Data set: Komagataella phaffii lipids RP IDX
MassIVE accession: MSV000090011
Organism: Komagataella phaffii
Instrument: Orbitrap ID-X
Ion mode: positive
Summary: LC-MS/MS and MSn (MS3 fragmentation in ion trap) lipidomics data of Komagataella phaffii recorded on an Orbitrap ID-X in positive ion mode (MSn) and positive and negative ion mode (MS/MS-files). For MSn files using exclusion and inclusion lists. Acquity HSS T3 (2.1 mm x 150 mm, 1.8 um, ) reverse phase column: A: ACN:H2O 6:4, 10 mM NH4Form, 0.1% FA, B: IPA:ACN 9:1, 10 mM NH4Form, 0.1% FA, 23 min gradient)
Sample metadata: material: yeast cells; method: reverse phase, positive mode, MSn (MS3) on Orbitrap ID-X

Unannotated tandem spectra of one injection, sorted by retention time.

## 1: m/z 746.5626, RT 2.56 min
mass	133.0280	729.6450	89.0820	176.9840	227.1360	547.3300	85.0460	87.0970	221.1960	271.2930	149.0730	134.9920	460.2770	223.0800	565.6291	283.2891	718.7900	744.7530	503.2750	685.4870	313.7950	509.5210	265.2690	429.0720	315.2050	353.2220	509.2070	202.1220
I	1000	829	740	490	213	185	178	129	110	105	101	99	93	80	79	77	73	66	66	65	63	59	58	54	52	51	46	44

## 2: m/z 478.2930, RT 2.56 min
mass	461.2740	338.2891	410.9011	418.8980	283.1430	460.6900
I	1000	527	109	100	49	43

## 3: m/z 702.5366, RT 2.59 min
mass	133.0710	685.6020	177.1131	271.2880	503.3640	183.1571	117.0981	221.1840	87.0971	309.0490	502.8280	265.2740	227.0191	362.7331	415.3470	130.9591	414.8611	221.8921	314.9810	370.9440	429.3150	91.0570
I	1000	895	561	204	169	143	119	107	73	63	63	55	53	52	52	48	48	46	45	44	41	40

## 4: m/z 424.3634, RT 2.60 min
mass	239.1111	89.0421	133.0370	407.3820	177.0060
I	1000	282	280	130	77

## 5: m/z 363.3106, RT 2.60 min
mass	195.0941	88.9721	133.0700	151.0510	90.8840	177.0600
I	1000	487	308	126	86	45

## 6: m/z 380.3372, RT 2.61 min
mass	195.0970	89.0510	133.0630	363.3020	177.0401	151.0351
I	1000	221	206	61	42	41

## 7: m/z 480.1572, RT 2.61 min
mass	223.0320	297.0911	299.1000	355.1071	281.0591	371.0660	149.0341	463.3690	225.0810	167.0480	284.9840	429.1271
I	1000	533	425	401	362	355	193	133	88	70	59	42

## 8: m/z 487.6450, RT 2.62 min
mass	133.1650	134.1010	135.0431	121.1141	89.1030	227.0660	399.1540	92.0690	249.0831	481.1170	162.9760	136.0350	150.0730	122.9960
I	1000	436	249	175	163	107	99	86	83	73	73	62	59	48

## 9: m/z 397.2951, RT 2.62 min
mass	271.2071	165.0331	121.1470	89.0850	71.1031	133.0650	209.1171	177.0851	183.1081	247.1811	271.8220	335.2980	147.0980	291.2800
I	1000	462	354	291	257	161	128	83	66	56	55	53	50	43

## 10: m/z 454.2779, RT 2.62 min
mass	266.1180	250.1510	338.1170	221.1140	81.0460	220.0810	178.0721	248.1340	90.9980	222.1120	413.4210	206.9671	210.1990	93.9330	192.9790	370.1930	249.7530	222.8600	108.9761	122.0941	117.0461	164.0340	328.6770	108.0760	183.1790	289.8510	137.0670	131.1010
I	1000	956	893	699	574	449	304	288	181	177	174	147	146	146	125	119	109	107	92	90	88	82	82	79	78	71	63	61

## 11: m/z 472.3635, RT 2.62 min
mass	315.1400	455.2701	164.9620	88.9731	133.0610	305.0620	261.2771	209.2320	455.7180	227.0731	200.8700	271.1880
I	1000	876	217	168	135	120	62	61	51	42	42	41

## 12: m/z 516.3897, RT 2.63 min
mass	359.2240	499.3510	133.0840	89.0220	305.3120	165.0420	121.0810	261.2191	177.0941	209.1120	147.1160	349.3620	85.1090	271.1070	71.0310	499.8221	167.0660
I	1000	919	453	290	245	230	148	148	127	124	103	101	89	78	68	65	40

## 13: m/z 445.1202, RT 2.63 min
mass	359.0041	341.1330	429.0780	72.9870	340.8070	224.9500	149.0261	91.0300	166.9021	428.4041	325.1161	316.1750
I	1000	323	245	216	201	134	112	107	96	71	55	41

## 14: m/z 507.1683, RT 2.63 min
mass	445.1841	371.1380	463.1450	297.0310	223.0551	359.2520	490.3440	149.0161	166.9601	462.0750	491.2860	281.0131	429.1750	206.9830	499.7111	439.7810	444.8340	381.1680	446.0350	271.2510	463.6790
I	1000	875	596	387	309	237	189	102	97	93	92	86	56	53	52	49	43	43	42	42	40

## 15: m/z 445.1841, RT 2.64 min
mass	73.0410	340.9700	148.9780	324.8970	146.9010	325.2100	225.0470
I	1000	394	384	182	143	123	49

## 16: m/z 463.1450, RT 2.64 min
mass	281.0970	223.0510	225.0271	299.0621	207.0560	73.0400	148.9640	280.7250	321.3380	208.8251	266.9481	284.9690
I	1000	596	468	320	272	265	124	116	81	80	46	44

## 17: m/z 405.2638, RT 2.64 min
mass	127.0880	148.9561	109.0290	387.2161
I	1000	224	167	43

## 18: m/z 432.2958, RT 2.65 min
mass	228.1750	175.1111	133.0760	211.1700	83.0190	415.1711	111.0580	81.0010	190.9681	93.0590	151.1301	199.2110	88.9620	226.2310	373.1641	345.9021	149.0361	193.1250	95.9521	99.0000	68.9550	257.2940	146.8240	185.0070	125.0740	147.1410
I	1000	277	246	216	194	185	147	136	129	114	109	98	87	84	83	76	74	69	57	55	53	49	45	45	44	43

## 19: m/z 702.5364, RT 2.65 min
mass	133.0800	89.0861	685.5550	177.0201	430.7260	271.3101	358.8031	183.1710	131.0650	117.0391	112.9750	567.2291	296.9940	362.8740	285.0401	425.8281	184.1720	175.2191	239.0090	223.8960	223.0880	597.2820	687.0341	127.1200
I	1000	874	690	515	150	138	113	93	90	72	64	64	58	57	54	53	50	50	49	45	44	44	43	42

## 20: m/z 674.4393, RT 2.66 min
mass	545.2730	606.7111	657.4360	553.3691	601.4091	639.5380	445.7451	554.3680	527.0780	312.7120	665.9200	527.5530	401.2951	357.2150	379.1450	412.6760	602.3430	489.3420	589.6630	583.3740	423.1870	402.0680	556.2510	540.1020	470.7940	444.9400	600.4340	628.5541
I	1000	565	510	189	173	157	147	146	143	130	126	110	109	107	103	101	100	97	95	90	84	80	79	76	76	75	75	74

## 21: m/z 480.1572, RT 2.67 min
mass	223.0260	298.9190	297.0521	355.0540	281.0630	371.1180	149.0260	284.9490	225.0531	429.0700	167.0740	445.1080
I	1000	538	467	419	295	277	167	91	80	53	51	44

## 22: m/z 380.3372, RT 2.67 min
mass	195.0670	89.0650	133.1191	363.2570
I	1000	202	201	108

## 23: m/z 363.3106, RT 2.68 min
mass	195.1450	89.0160	133.0810	159.0461	90.9410	251.0270	177.0301	249.8500	151.1380	226.8161	267.0421	96.9821	202.9350	233.1711	107.0510	291.0440
I	1000	660	437	244	161	128	106	85	80	72	71	64	61	48	45	43

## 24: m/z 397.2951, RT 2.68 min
mass	271.1350	121.0920	165.0311	89.0850	133.0431	70.9971	177.1110	247.1170	291.1771	147.0931	277.0490	92.9450	328.9940	310.7970
I	1000	459	329	318	239	187	180	153	132	89	66	66	49	41

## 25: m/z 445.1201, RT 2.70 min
mass	359.0150	341.0380	429.0811	148.9870	324.9130	91.0860	72.9080	225.0570	167.0791	429.3970	428.4270	343.0730
I	1000	720	332	322	262	245	180	131	104	99	74	51

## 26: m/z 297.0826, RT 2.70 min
mass	281.0450	283.0930	265.0381	280.6980
I	1000	143	81	49

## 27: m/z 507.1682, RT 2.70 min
mass	445.0821	371.0681	463.0760	297.1170	223.0031	462.3600	149.0190	281.0110	491.4830	439.7491	167.0320	490.5280	492.0240	370.6971
I	1000	931	719	441	328	164	147	100	99	65	58	52	51	42

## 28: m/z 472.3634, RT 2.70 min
mass	315.1841	455.3680	165.0611	133.0790	89.0480	121.0401	209.1000	305.2000	261.1720	177.0650	85.0520
I	1000	511	257	215	149	135	126	104	72	58	45

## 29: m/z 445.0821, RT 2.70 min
mass	73.0291	340.9750	149.1010	146.9740	207.0411	341.3260	325.0721	224.9790	358.9460	227.0800	341.8000
I	1000	677	547	366	285	218	191	189	131	64	53

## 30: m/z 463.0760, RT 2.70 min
mass	281.1000	223.0830	149.0551	298.9380	207.1111	225.1770	284.8961	73.0390	265.0700	224.8480	267.0320	71.0331	258.8700	358.8210
I	1000	671	422	393	345	323	194	184	101	99	66	52	50	42
